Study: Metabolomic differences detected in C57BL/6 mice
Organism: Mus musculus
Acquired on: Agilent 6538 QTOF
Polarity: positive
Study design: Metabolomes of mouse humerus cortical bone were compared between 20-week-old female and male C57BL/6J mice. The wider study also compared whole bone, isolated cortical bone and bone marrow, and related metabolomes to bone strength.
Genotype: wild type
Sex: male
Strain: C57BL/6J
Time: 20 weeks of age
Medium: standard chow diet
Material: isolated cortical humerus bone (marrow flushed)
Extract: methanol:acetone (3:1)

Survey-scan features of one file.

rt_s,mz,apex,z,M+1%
190,279.090,2.2e3,-,-
190,250.950,2.1e3,-,-
190,168.097,1.8e3,-,-
191,378.992,3.4e3,-,-
191,298.190,3.0e3,-,-
191,539.852,2.4e3,-,-
191,146.014,1.8e3,-,-
191,668.952,1.7e3,-,-
191,395.983,1.6e3,-,-
191,555.289,1.4e3,-,-
192,340.349,6.3e3,-,-
192,606.877,3.8e3,2,49
192,598.893,3.5e3,-,-
192,257.108,2.8e3,-,-
192,313.208,2.4e3,-,-
194,573.340,8.0e3,2,74
194,229.049,2.8e3,-,-
194,240.224,2.1e3,-,-
194,517.004,1.9e3,-,-
194,788.954,1.3e3,-,-
195,521.252,5.9e3,-,-
195,592.366,3.2e3,2,78
195,133.956,3.1e3,-,-
195,502.003,3.0e3,-,-
195,282.271,2.8e3,-,-
195,127.118,2.6e3,-,-
195,259.909,2.6e3,-,-
195,121.964,2.3e3,-,-
195,652.983,2.1e3,-,-
195,629.339,1.8e3,-,-
195,356.210,1.4e3,-,-
195,590.311,1.4e3,-,-
197,671.337,5.4e3,-,-
197,439.185,3.4e3,-,-
197,337.021,3.1e3,-,-
197,715.361,3.0e3,-,-
197,464.990,2.9e3,-,-
197,316.132,2.7e3,-,-
197,600.852,2.2e3,-,-
197,465.200,2.2e3,-,-
197,639.351,2.2e3,-,-
197,872.902,1.4e3,-,-
197,576.326,1.3e3,-,-
197,777.799,1.1e3,-,-
198,582.302,7.7e3,-,-
198,374.247,4.0e3,-,-
198,386.216,3.8e3,-,-
198,144.977,3.7e3,-,-
198,447.997,3.3e3,-,-
198,321.111,3.0e3,-,-
198,503.297,2.9e3,-,-
198,647.343,2.7e3,2,87
198,639.360,2.3e3,2,85
198,256.957,2.3e3,-,-
198,249.025,2.3e3,-,-
198,719.945,1.8e3,-,-
198,622.362,1.6e3,-,-
198,720.963,1.4e3,-,-
199,595.349,5.1e3,-,-
199,424.163,5.0e3,-,-
199,687.309,3.2e3,-,-
199,425.159,2.8e3,-,-
199,922.791,1.9e3,-,-
199,731.337,1.8e3,-,-
201,542.829,7.2e3,-,-
201,139.104,7.2e3,-,-
201,380.008,5.0e3,-,-
201,609.244,4.4e3,-,-
201,583.973,2.6e3,-,-
201,213.144,2.4e3,-,-
201,165.139,2.2e3,-,-
201,531.857,2.1e3,-,-
201,599.846,1.9e3,-,-
201,871.791,1.8e3,-,-
201,558.802,1.8e3,-,-
201,196.128,1.7e3,-,-
201,990.778,1.6e3,-,-
202,446.879,5.8e3,-,-
202,311.008,4.2e3,-,-
202,270.975,3.9e3,-,-
202,551.820,2.8e3,-,-
202,231.249,2.6e3,-,-
202,420.212,2.4e3,-,-
202,463.873,2.2e3,-,-
202,661.256,2.1e3,-,-
202,672.338,1.8e3,-,-
202,585.866,1.7e3,-,-
202,906.816,1.6e3,-,-
202,202.175,1.5e3,-,-
202,412.230,1.3e3,-,-
203,548.353,8.0e3,1,33
203,243.936,6.8e3,-,-
203,566.979,6.1e3,-,-
203,164.139,6.0e3,-,-
203,200.950,6.0e3,-,-
203,157.140,4.1e3,-,-
203,174.934,3.6e3,-,-
203,364.024,3.4e3,-,-
203,786.816,2.6e3,-,-
203,651.855,2.6e3,-,-
203,540.984,2.5e3,-,-
203,692.827,2.5e3,-,-
203,547.263,2.3e3,-,-
203,802.797,2.1e3,1,80
203,870.787,2.0e3,-,-
203,735.821,1.9e3,-,-
203,189.134,1.8e3,-,-
203,347.158,1.7e3,-,-
203,845.795,1.6e3,-,-
203,923.808,1.6e3,-,-
203,896.792,1.5e3,-,-
203,669.357,1.4e3,-,-
203,880.814,1.4e3,-,-
205,553.300,7.8e3,-,-
205,106.948,6.7e3,-,-
205,608.969,4.1e3,-,-
205,718.826,3.6e3,-,-
205,650.843,3.2e3,-,-
205,514.872,3.1e3,-,-
205,854.803,2.8e3,-,-
205,611.323,2.1e3,-,-
205,744.839,1.9e3,-,-
205,828.802,1.8e3,-,-
205,163.130,1.7e3,-,-
205,939.779,1.7e3,-,-
205,246.092,1.6e3,-,-
205,1058.761,1.5e3,-,-
205,607.391,1.3e3,-,-
206,572.325,8.0e3,2,68
206,131.959,7.5e3,-,-
206,628.389,5.2e3,2,65
206,620.402,4.6e3,2,67
206,608.866,4.2e3,-,-
206,540.878,3.8e3,-,-
206,702.850,3.6e3,-,-
206,404.912,3.6e3,-,-
206,472.898,3.0e3,-,-
206,258.896,3.0e3,-,-
206,376.160,2.9e3,-,-
206,198.121,2.8e3,-,-
206,464.030,2.5e3,-,-
206,161.106,2.3e3,-,-
206,760.812,2.2e3,-,-
206,734.812,2.1e3,-,-
206,469.184,2.1e3,-,-
206,938.773,1.7e3,-,-
206,855.818,1.6e3,-,-
206,1082.617,1.5e3,-,-
207,603.335,4.5e3,2,80
207,488.867,3.1e3,-,-
207,398.145,2.9e3,-,-
207,650.399,2.8e3,-,-
207,600.323,2.6e3,-,-
207,365.313,2.0e3,-,-
207,188.141,1.5e3,-,-
207,356.204,1.5e3,-,-
207,313.208,1.5e3,-,-
209,565.275,7.1e3,-,-
209,352.988,6.8e3,-,-
209,420.882,4.9e3,-,-
209,595.850,4.2e3,-,-
209,135.102,4.0e3,-,-
209,642.415,3.6e3,-,-
209,285.006,2.9e3,-,-
209,178.131,2.8e3,-,-
210,106.062,5.6e3,-,-
210,606.885,3.8e3,-,-
210,1109.668,2.5e3,1,73
210,112.109,2.3e3,-,-
210,128.140,1.5e3,-,-
212,208.886,8.0e3,-,-
212,254.821,7.7e3,-,-
212,176.150,7.5e3,-,-
212,266.846,5.5e3,-,-
212,243.019,3.4e3,-,-
212,382.759,3.4e3,-,-
212,138.904,2.9e3,-,-
212,500.672,2.6e3,-,-
212,442.720,2.3e3,-,-
212,384.755,2.2e3,-,-
212,113.105,1.9e3,-,-
213,222.864,5.6e3,-,-
213,258.812,4.4e3,-,-
213,286.194,4.4e3,-,-
213,270.792,4.4e3,-,-
213,214.833,3.7e3,-,-
213,400.731,2.6e3,-,-
213,466.724,2.6e3,-,-
213,432.686,2.2e3,-,-
213,584.638,2.1e3,-,-
213,524.679,2.0e3,-,-
213,396.737,1.8e3,-,-
213,568.662,1.8e3,-,-
213,886.443,1.8e3,-,-
213,454.698,1.4e3,-,-
213,686.570,1.3e3,-,-
214,300.211,6.7e3,-,-
214,272.178,5.9e3,-,-
214,272.787,5.1e3,-,-
214,221.040,5.1e3,-,-
214,398.735,4.0e3,-,-
214,282.821,2.7e3,-,-
214,464.637,2.6e3,-,-
214,168.097,2.4e3,-,-
214,388.701,2.4e3,-,-
214,516.649,2.3e3,-,-
214,408.763,2.3e3,-,-
214,658.567,1.8e3,-,-
214,330.748,1.8e3,-,-
214,244.186,1.8e3,-,-
214,212.835,1.8e3,-,-
214,816.463,1.8e3,-,-
214,340.779,1.7e3,-,-
214,498.674,1.5e3,-,-
214,760.505,1.4e3,-,-
214,918.401,1.3e3,-,-
214,1002.358,1.2e3,-,-
214,1044.338,1.2e3,-,-
216,101.058,6.6e3,-,-
216,107.070,6.3e3,-,-
216,414.712,3.1e3,-,-
216,472.671,2.9e3,-,-
216,274.784,2.8e3,-,-
216,448.660,2.6e3,-,-
216,806.438,2.5e3,-,-
216,530.623,2.5e3,-,-
216,190.140,2.5e3,-,-
216,514.651,2.3e3,-,-
216,532.620,2.3e3,-,-
216,834.437,2.3e3,-,-
216,718.518,2.2e3,-,-
216,522.594,2.2e3,-,-
216,832.440,2.1e3,-,-
216,556.634,2.1e3,-,-
216,580.550,2.1e3,-,-
216,158.149,2.0e3,-,-
216,808.434,1.9e3,-,-
216,716.525,1.9e3,-,-
216,722.467,1.9e3,-,-
216,572.608,1.9e3,-,-
216,720.477,1.8e3,-,-
216,708.495,1.8e3,-,-
216,700.547,1.7e3,-,-
216,662.518,1.7e3,-,-
216,100.914,1.7e3,-,-
216,690.522,1.6e3,-,-
216,542.651,1.6e3,-,-
216,900.424,1.4e3,-,-
216,934.372,1.3e3,-,-
216,1000.366,1.1e3,-,-
217,404.681,3.2e3,-,-
217,472.663,3.1e3,-,-
217,488.644,2.6e3,-,-
217,456.688,2.5e3,-,-
217,422.653,2.5e3,-,-
217,840.386,2.5e3,-,-
217,298.791,2.5e3,-,-
217,790.459,2.4e3,-,-
217,748.478,2.4e3,-,-
217,766.454,2.3e3,-,-
217,412.710,2.2e3,-,-
217,650.533,2.2e3,-,-
217,680.488,2.1e3,-,-
217,676.538,2.1e3,-,-
217,643.235,2.0e3,-,-
217,520.593,2.0e3,-,-
217,838.381,2.0e3,-,-
217,666.507,2.0e3,-,-
217,646.538,2.0e3,-,-
217,764.452,1.9e3,-,-
217,846.325,1.9e3,-,-
217,844.461,1.9e3,-,-
217,172.847,1.8e3,-,-
217,822.407,1.8e3,-,-
217,338.779,1.8e3,-,-
217,504.617,1.8e3,-,-
217,732.504,1.7e3,-,-
217,782.422,1.7e3,-,-
217,604.557,1.6e3,-,-
217,858.442,1.6e3,-,-
217,614.586,1.6e3,-,-
217,714.525,1.5e3,-,-
217,1136.248,1.4e3,-,-
217,278.225,1.4e3,-,-
217,1110.243,1.3e3,-,-
217,1034.314,1.3e3,-,-
217,902.418,1.3e3,-,-
217,1102.297,1.2e3,-,-
217,470.669,1.2e3,-,-
217,986.382,1.2e3,-,-
218,627.265,5.4e3,-,-
218,304.735,4.5e3,-,-
218,286.765,4.5e3,-,-
218,302.741,3.5e3,-,-
218,1125.640,3.2e3,1,61
218,430.685,2.9e3,-,-
218,446.665,2.8e3,-,-
218,590.581,2.6e3,-,-
218,406.677,2.5e3,-,-
218,637.295,2.5e3,-,-
218,648.538,2.4e3,-,-
218,462.638,2.3e3,-,-
218,638.507,2.1e3,-,-
218,844.324,2.1e3,-,-
218,664.516,2.1e3,-,-
218,250.196,2.0e3,-,-
218,546.596,1.9e3,-,-
218,674.540,1.9e3,-,-
218,588.580,1.9e3,-,-
218,480.613,1.9e3,-,-
218,662.509,1.8e3,-,-
218,506.619,1.8e3,-,-
218,428.688,1.8e3,-,-
218,706.497,1.8e3,-,-
218,792.455,1.8e3,-,-
218,856.357,1.8e3,-,-
218,850.410,1.8e3,-,-
218,672.545,1.8e3,-,-
218,538.568,1.7e3,-,-
218,1092.260,1.7e3,-,-
218,892.395,1.7e3,-,-
218,562.574,1.6e3,-,-
218,478.610,1.6e3,-,-
218,356.749,1.5e3,-,-
218,490.637,1.5e3,-,-
218,772.483,1.5e3,-,-
218,746.472,1.5e3,-,-
218,1134.251,1.4e3,-,-
218,984.386,1.4e3,-,-
218,958.379,1.3e3,-,-
218,1120.274,1.3e3,-,-
218,1018.336,1.3e3,-,-
218,660.559,1.3e3,-,-
218,702.546,1.2e3,-,-
218,948.352,1.2e3,-,-
218,1050.282,1.2e3,-,-
220,288.765,5.8e3,-,-
220,290.760,3.4e3,-,-
220,306.736,3.1e3,-,-
220,420.654,2.6e3,-,-
220,848.414,2.6e3,-,-
220,548.598,2.3e3,-,-
220,598.612,2.1e3,-,-
220,684.567,2.1e3,-,-
220,474.661,2.0e3,-,-
220,678.493,1.8e3,-,-
220,874.419,1.7e3,-,-
220,864.387,1.7e3,-,-
220,564.572,1.7e3,-,-
220,784.506,1.6e3,-,-
220,890.395,1.6e3,-,-
220,906.373,1.6e3,-,-
220,381.073,1.5e3,-,-
220,868.476,1.5e3,-,-
220,966.326,1.5e3,-,-
220,932.375,1.4e3,-,-
220,1150.229,1.3e3,-,-
220,936.373,1.2e3,-,-
220,804.434,1.2e3,-,-
221,365.100,4.3e3,-,-
221,344.203,3.4e3,-,-
221,626.612,1.7e3,-,-
221,318.716,1.6e3,-,-
221,762.453,1.6e3,-,-
221,884.447,1.6e3,-,-
221,860.441,1.6e3,-,-
221,747.480,1.6e3,-,-
221,312.771,1.5e3,-,-
221,876.414,1.5e3,-,-
221,230.805,1.5e3,-,-
221,786.504,1.5e3,-,-
221,556.626,1.5e3,-,-
221,1108.245,1.4e3,-,-
221,1004.353,1.2e3,-,-
222,424.737,2.8e3,-,-
222,242.071,2.1e3,-,-
222,866.389,1.8e3,-,-
222,482.696,1.8e3,-,-
222,592.662,1.5e3,-,-
222,842.463,1.4e3,-,-
222,484.693,1.3e3,-,-
222,736.585,1.2e3,-,-
222,970.402,1.2e3,-,-
224,146.115,3.4e3,-,-
224,170.850,2.6e3,-,-
224,246.780,2.6e3,-,-
224,320.712,2.4e3,-,-
224,540.652,2.0e3,-,-
224,244.785,1.8e3,-,-
224,926.428,1.7e3,-,-
224,944.406,1.7e3,-,-
224,624.611,1.6e3,-,-
224,682.576,1.4e3,-,-
224,916.400,1.3e3,-,-
224,704.492,1.2e3,-,-
224,210.013,1.1e3,-,-
225,188.031,3.8e3,-,-
225,440.710,2.9e3,-,-
225,586.851,1.8e3,-,-
225,808.513,1.7e3,-,-
